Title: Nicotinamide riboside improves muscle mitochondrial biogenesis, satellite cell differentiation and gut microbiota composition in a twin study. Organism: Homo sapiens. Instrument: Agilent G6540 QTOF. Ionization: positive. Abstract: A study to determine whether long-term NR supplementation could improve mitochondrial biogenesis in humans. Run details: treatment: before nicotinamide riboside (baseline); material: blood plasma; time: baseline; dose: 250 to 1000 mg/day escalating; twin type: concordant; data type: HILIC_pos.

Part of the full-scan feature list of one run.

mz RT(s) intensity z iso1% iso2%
399.358 52 7.1e2 - - -
213.196 52 7.0e2 - - -
203.063 52 6.9e2 - - -
162.127 52 6.6e2 - - -
454.373 52 6.2e2 - - -
623.243 52 5.1e2 - - -
244.263 52 4.7e2 - - -
496.342 52 4.4e2 - - -
337.331 52 4.0e2 - - -
172.170 52 3.8e2 - - -
132.102 53 1.7e3 - - -
227.171 53 1.5e3 - - -
600.260 53 7.5e2 - - -
351.330 53 6.7e2 - - -
157.136 53 6.5e2 - - -
213.141 53 6.0e2 - - -
237.231 53 5.9e2 - - -
391.283 53 5.7e2 - - -
200.165 53 4.8e2 - - -
1380.808 53 4.6e2 - - -
442.353 53 2.0e3 - - -
138.091 53 1.3e3 - - -
239.149 53 1.2e3 - - -
193.142 53 9.1e2 - - -
538.538 53 5.8e2 - - -
332.162 53 5.4e2 - - -
157.171 53 5.0e2 - - -
131.162 53 4.8e2 - - -
230.173 53 4.7e2 - - -
196.143 53 4.4e2 - - -
211.142 53 4.2e2 - - -
170.124 53 4.1e2 - - -
336.318 54 1.5e3 - - -
336.219 54 1.0e3 - - -
831.638 54 9.9e2 1 56 -
168.123 54 8.9e2 - - -
600.254 54 8.7e2 - - -
599.250 54 7.9e2 - - -
667.260 54 7.4e2 - - -
444.367 54 6.7e2 - - -
710.206 54 6.0e2 - - -
195.146 54 6.0e2 - - -
428.384 54 5.6e2 - - -
287.234 54 4.6e2 - - -
803.606 54 2.0e3 1 55 -
243.136 54 7.9e2 - - -
755.356 54 7.8e2 - - -
242.223 54 7.4e2 - - -
825.680 54 4.9e2 - - -
738.352 54 4.7e2 - - -
797.652 55 2.2e3 1 60 -
371.327 55 1.7e3 - - -
139.123 55 1.5e3 - - -
833.650 55 1.2e3 - - -
302.122 55 8.7e2 - - -
565.566 55 7.7e2 - - -
793.610 55 7.3e2 - - -
372.341 55 5.7e2 - - -
835.666 55 5.5e2 - - -
462.321 55 5.3e2 - - -
777.588 56 2.1e3 - - -
192.139 56 1.8e3 - - -
416.340 56 1.4e3 - - -
213.123 56 1.3e3 - - -
428.338 56 1.2e3 - - -
145.098 56 1.1e3 - - -
315.135 56 1.1e3 - - -
707.599 56 9.0e2 - - -
166.086 56 8.4e2 - - -
333.301 56 8.0e2 - - -
422.344 56 6.1e2 - - -
685.389 56 6.1e2 - - -
153.138 56 5.7e2 - - -
484.411 56 4.8e2 - - -
453.344 56 3.7e2 - - -
414.321 56 2.0e3 - - -
244.191 56 1.7e3 1 23 -
226.179 56 1.3e3 - - -
766.571 56 9.4e2 - - -
337.144 56 8.3e2 - - -
312.158 56 8.2e2 - - -
795.620 56 8.2e2 - - -
827.670 56 7.6e2 - - -
321.217 56 6.6e2 - - -
325.200 56 5.0e2 - - -
498.402 56 4.8e2 - - -
346.131 56 4.7e2 - - -
206.192 56 3.8e2 - - -
172.134 57 2.1e3 - - -
771.636 57 1.5e3 1 65 -
665.247 57 9.0e2 1 53 -
466.248 57 8.8e2 - - -
754.590 57 7.4e2 - - -
490.228 57 5.1e2 - - -
128.072 57 3.9e2 - - -
496.173 57 1.7e3 1 41 -
537.536 57 1.2e3 - - -
312.325 57 1.1e3 - - -
451.166 57 8.1e2 - - -
741.592 57 7.5e2 - - -
